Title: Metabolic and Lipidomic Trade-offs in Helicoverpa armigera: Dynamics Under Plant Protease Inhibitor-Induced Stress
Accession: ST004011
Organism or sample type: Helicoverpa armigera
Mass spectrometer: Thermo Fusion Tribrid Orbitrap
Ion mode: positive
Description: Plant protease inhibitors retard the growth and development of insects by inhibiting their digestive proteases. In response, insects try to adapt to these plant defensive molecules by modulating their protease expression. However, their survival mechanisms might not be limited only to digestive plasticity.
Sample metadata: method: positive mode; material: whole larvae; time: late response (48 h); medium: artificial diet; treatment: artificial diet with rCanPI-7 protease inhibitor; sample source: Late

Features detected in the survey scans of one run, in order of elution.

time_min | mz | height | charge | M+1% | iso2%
9.61 | 815.5556 | 1.1e5 | - | - | -
9.61 | 555.3542 | 9.9e4 | - | - | -
9.61 | 534.4602 | 9.0e4 | - | - | -
9.61 | 429.0887 | 8.8e4 | - | - | -
9.61 | 828.4771 | 8.7e4 | - | - | -
9.61 | 758.4970 | 7.5e4 | - | - | -
9.61 | 768.5182 | 6.8e4 | - | - | -
9.61 | 309.2424 | 6.5e4 | - | - | -
9.61 | 320.2875 | 6.1e4 | - | - | -
9.65 | 512.5334 | 1.0e6 | - | - | -
9.65 | 685.5139 | 7.7e5 | 1 | 43 | -
9.65 | 512.4692 | 5.9e5 | 1 | 54 | -
9.65 | 629.4759 | 5.6e5 | 1 | 53 | -
9.65 | 573.4492 | 3.2e5 | - | - | -
9.65 | 464.1431 | 3.2e5 | - | - | -
9.65 | 202.0776 | 3.2e5 | - | - | -
9.65 | 599.5040 | 2.6e5 | - | - | -
9.65 | 293.2110 | 2.4e5 | - | - | -
9.65 | 707.4948 | 2.4e5 | - | - | -
9.65 | 745.5020 | 2.2e5 | - | - | -
9.65 | 661.5153 | 1.6e5 | - | - | -
9.65 | 795.5373 | 1.6e5 | - | - | -
9.65 | 540.4623 | 1.5e5 | - | - | -
9.65 | 512.4176 | 1.5e5 | - | - | -
9.65 | 785.5442 | 1.4e5 | - | - | -
9.65 | 362.9263 | 1.2e5 | - | - | -
9.65 | 445.2883 | 1.2e5 | - | - | -
9.65 | 599.3799 | 1.2e5 | - | - | -
9.65 | 511.3281 | 1.2e5 | - | - | -
9.65 | 818.4918 | 1.1e5 | - | - | -
9.65 | 718.5290 | 1.1e5 | - | - | -
9.65 | 275.2004 | 8.8e4 | - | - | -
9.68 | 513.4839 | 9.6e5 | - | - | -
9.68 | 515.9631 | 4.1e5 | - | - | -
9.68 | 733.5107 | 3.9e5 | 1 | 31 | -
9.68 | 509.0806 | 3.9e5 | - | - | -
9.68 | 1045.9828 | 3.2e5 | - | - | -
9.68 | 613.6247 | 1.7e5 | - | - | -
9.68 | 782.5335 | 1.5e5 | - | - | -
9.68 | 628.4634 | 1.4e5 | - | - | -
9.68 | 533.3409 | 1.3e5 | 2 | 53 | -
9.68 | 278.2194 | 8.1e4 | - | - | -
9.68 | 355.2842 | 5.1e4 | - | - | -
9.71 | 762.5073 | 1.0e6 | 1 | 50 | -
9.71 | 512.5401 | 4.3e5 | - | - | -
9.71 | 611.4649 | 1.4e5 | - | - | -
9.71 | 734.4739 | 1.2e5 | - | - | -
9.71 | 470.3326 | 1.1e5 | - | - | -
9.71 | 312.1651 | 1.0e5 | - | - | -
9.74 | 613.4445 | 4.7e5 | 1 | 50 | -
9.74 | 516.4406 | 4.2e5 | 1 | 32 | -
9.74 | 602.4082 | 3.2e5 | - | - | -
9.74 | 549.4518 | 1.9e5 | - | - | -
9.74 | 512.4563 | 1.8e5 | - | - | -
9.74 | 844.5079 | 1.7e5 | - | - | -
9.74 | 571.4333 | 1.4e5 | - | - | -
9.74 | 799.3986 | 1.2e5 | - | - | -
9.77 | 657.5079 | 7.3e5 | - | - | -
9.77 | 608.4888 | 5.5e5 | 1 | 47 | -
9.77 | 876.8019 | 3.6e5 | 1 | 44 | -
9.77 | 619.4913 | 2.9e5 | - | - | -
9.77 | 725.4967 | 2.7e5 | - | - | -
9.77 | 874.7865 | 2.2e5 | - | - | -
9.77 | 566.4779 | 2.2e5 | - | - | -
9.77 | 881.7573 | 1.3e5 | - | - | -
9.77 | 653.5554 | 1.3e5 | - | - | -
9.80 | 826.5364 | 1.1e6 | 1 | 51 | 14
9.80 | 699.5441 | 7.1e5 | - | - | -
9.80 | 716.5234 | 6.2e5 | 1 | 49 | -
9.80 | 942.8493 | 6.0e5 | - | - | -
9.80 | 720.5409 | 4.4e5 | 1 | 45 | -
9.80 | 277.2162 | 3.9e5 | - | - | -
9.80 | 850.4583 | 3.8e5 | - | - | -
9.80 | 598.5043 | 2.2e5 | - | - | -
9.80 | 619.5051 | 1.9e5 | - | - | -
9.80 | 620.5252 | 1.3e5 | - | - | -
9.80 | 680.5468 | 1.1e5 | - | - | -
9.80 | 721.5261 | 1.1e5 | - | - | -
9.80 | 638.5355 | 7.4e4 | - | - | -
9.83 | 427.3783 | 4.0e5 | 1 | 35 | -
9.83 | 738.5464 | 3.9e5 | - | - | -
9.83 | 700.5190 | 3.6e5 | 1 | 34 | -
9.83 | 469.3286 | 3.0e5 | - | - | -
9.83 | 738.5385 | 2.8e5 | - | - | -
9.83 | 475.3893 | 2.7e5 | - | - | -
9.83 | 655.4783 | 1.7e5 | - | - | -
9.83 | 476.4096 | 1.7e5 | - | - | -
9.86 | 447.3469 | 9.4e5 | - | - | -
9.86 | 295.2267 | 5.9e5 | - | - | -
9.86 | 760.5863 | 4.1e5 | - | - | -
9.86 | 202.0776 | 3.8e5 | - | - | -
9.86 | 861.4978 | 3.3e5 | - | - | -
9.86 | 1171.7902 | 3.0e5 | - | - | -
9.86 | 672.5772 | 2.8e5 | - | - | -
9.86 | 642.5301 | 2.3e5 | - | - | -
9.86 | 789.5280 | 2.3e5 | - | - | -
9.86 | 597.4872 | 2.2e5 | - | - | -
9.86 | 1182.2782 | 2.2e5 | 2 | 215 | -
9.86 | 746.5580 | 2.2e5 | - | - | -
9.86 | 540.4466 | 1.8e5 | - | - | -
9.86 | 729.5539 | 1.6e5 | - | - | -
9.86 | 734.5349 | 1.6e5 | - | - | -
9.89 | 791.5445 | 1.1e6 | 2 | 79 | -
9.89 | 835.5324 | 7.6e5 | 1 | 53 | -
9.89 | 787.0621 | 5.3e5 | - | - | -
9.89 | 448.3503 | 5.0e5 | - | - | -
9.89 | 774.1278 | 4.5e5 | - | - | -
9.89 | 1181.3176 | 4.3e5 | 2 | 189 | -
9.89 | 758.5696 | 4.0e5 | - | - | -
9.89 | 786.6015 | 3.8e5 | 1 | 63 | -
9.89 | 614.5360 | 3.4e5 | 1 | 51 | -
9.89 | 860.4948 | 3.3e5 | - | - | -
9.89 | 700.5472 | 3.3e5 | - | - | -
9.89 | 296.2299 | 2.9e5 | - | - | -
9.89 | 788.0750 | 2.4e5 | - | - | -
9.89 | 830.5703 | 1.7e5 | - | - | -
9.89 | 284.3311 | 1.4e5 | - | - | -
9.89 | 444.4046 | 1.4e5 | - | - | -
9.89 | 475.3787 | 1.3e5 | - | - | -
9.89 | 577.3667 | 1.3e5 | - | - | -
9.89 | 497.5125 | 1.2e5 | - | - | -
9.92 | 780.4886 | 5.3e5 | - | - | -
9.92 | 824.5935 | 5.3e5 | 1 | 62 | 43
9.92 | 639.5307 | 4.7e5 | - | - | -
9.92 | 760.5479 | 4.0e5 | 1 | 48 | -
9.92 | 804.6122 | 3.6e5 | - | - | -
9.92 | 780.4763 | 3.4e5 | - | - | -
9.92 | 1140.8081 | 2.8e5 | - | - | -
9.92 | 678.5064 | 2.6e5 | - | - | -
9.92 | 1139.8032 | 2.4e5 | - | - | -
9.92 | 1119.2822 | 2.3e5 | - | - | -
9.92 | 671.5653 | 1.9e5 | - | - | -
9.92 | 431.3855 | 1.9e5 | - | - | -
9.92 | 725.5591 | 1.8e5 | - | - | -
9.92 | 780.6564 | 1.7e5 | - | - | -
9.92 | 538.4471 | 1.1e5 | - | - | -
9.95 | 1192.3100 | 5.5e5 | 2 | 133 | -
9.95 | 701.4954 | 3.7e5 | - | - | -
9.95 | 750.0302 | 3.3e5 | 2 | 119 | -
9.95 | 765.5119 | 2.1e5 | - | - | -
9.95 | 669.5507 | 1.9e5 | - | - | -
9.95 | 1006.4986 | 1.3e5 | - | - | -
9.95 | 555.3540 | 1.2e5 | - | - | -
9.98 | 645.4967 | 3.3e5 | - | - | -
9.98 | 299.2580 | 1.4e5 | - | - | -
10.01 | 776.5814 | 8.8e5 | 1 | 49 | -
10.01 | 426.4305 | 4.1e5 | - | - | -
10.01 | 662.4759 | 3.2e5 | - | - | -
10.01 | 516.4259 | 1.6e5 | - | - | -
10.01 | 844.4418 | 1.2e5 | - | - | -
10.01 | 418.4044 | 1.1e5 | - | - | -
10.01 | 553.3902 | 6.8e4 | - | - | -
10.01 | 556.4427 | 6.2e4 | - | - | -
10.05 | 700.4919 | 8.4e5 | - | - | -
10.05 | 531.4081 | 6.1e5 | 1 | 30 | -
10.05 | 726.5071 | 5.3e5 | 1 | 48 | -
10.05 | 938.5105 | 2.3e5 | 1 | 56 | -
10.05 | 608.4659 | 1.8e5 | - | - | -
10.05 | 697.4901 | 1.2e5 | - | - | -
10.05 | 634.5410 | 9.7e4 | - | - | -
10.05 | 733.4791 | 9.3e4 | - | - | -
10.05 | 726.5446 | 8.2e4 | - | - | -
10.05 | 564.4295 | 7.6e4 | - | - | -
10.05 | 496.4210 | 6.8e4 | - | - | -
10.05 | 628.5417 | 5.6e4 | - | - | -
10.08 | 617.5149 | 7.6e5 | 1 | 41 | -
10.08 | 902.5762 | 6.9e5 | 1 | 72 | 12
10.08 | 528.4990 | 5.2e5 | 1 | 27 | -
10.08 | 589.4830 | 3.8e5 | 1 | 42 | -
10.08 | 709.5264 | 2.6e5 | 1 | 32 | -
10.08 | 663.4547 | 1.9e5 | - | - | -
10.08 | 706.5303 | 1.6e5 | - | - | -
10.08 | 482.4052 | 9.9e4 | - | - | -
10.08 | 702.4978 | 8.4e4 | - | - | -
10.08 | 549.4515 | 8.2e4 | - | - | -
10.08 | 686.5163 | 7.5e4 | - | - | -
10.08 | 445.3348 | 6.7e4 | - | - | -
10.08 | 309.2424 | 6.0e4 | - | - | -
10.11 | 553.4831 | 9.1e5 | 1 | 40 | -
10.11 | 570.5097 | 5.9e5 | 1 | 33 | -
10.11 | 705.5546 | 4.2e5 | 1 | 42 | -
10.11 | 760.5127 | 3.5e5 | 1 | 41 | -
10.11 | 391.2843 | 1.5e5 | - | - | -
10.11 | 680.4810 | 1.4e5 | 1 | 46 | -
10.11 | 511.3282 | 1.2e5 | - | - | -
10.11 | 885.5497 | 1.2e5 | - | - | -
10.11 | 614.5723 | 1.1e5 | - | - | -
10.11 | 741.5434 | 7.9e4 | - | - | -
10.11 | 799.5669 | 7.4e4 | - | - | -
10.11 | 732.4559 | 7.3e4 | - | - | -
10.11 | 577.4721 | 6.8e4 | - | - | -
10.11 | 445.2883 | 6.4e4 | - | - | -
10.14 | 704.5230 | 1.1e6 | - | - | -
10.14 | 615.4989 | 1.1e6 | 1 | 42 | -
10.14 | 794.5783 | 1.0e6 | 1 | 47 | 17
10.14 | 575.5037 | 9.6e5 | 1 | 40 | 10
10.14 | 769.5000 | 5.4e5 | 1 | 47 | 10
10.14 | 635.5139 | 2.1e5 | - | - | -
10.14 | 710.4736 | 1.5e5 | - | - | -
10.14 | 667.5537 | 1.0e5 | - | - | -
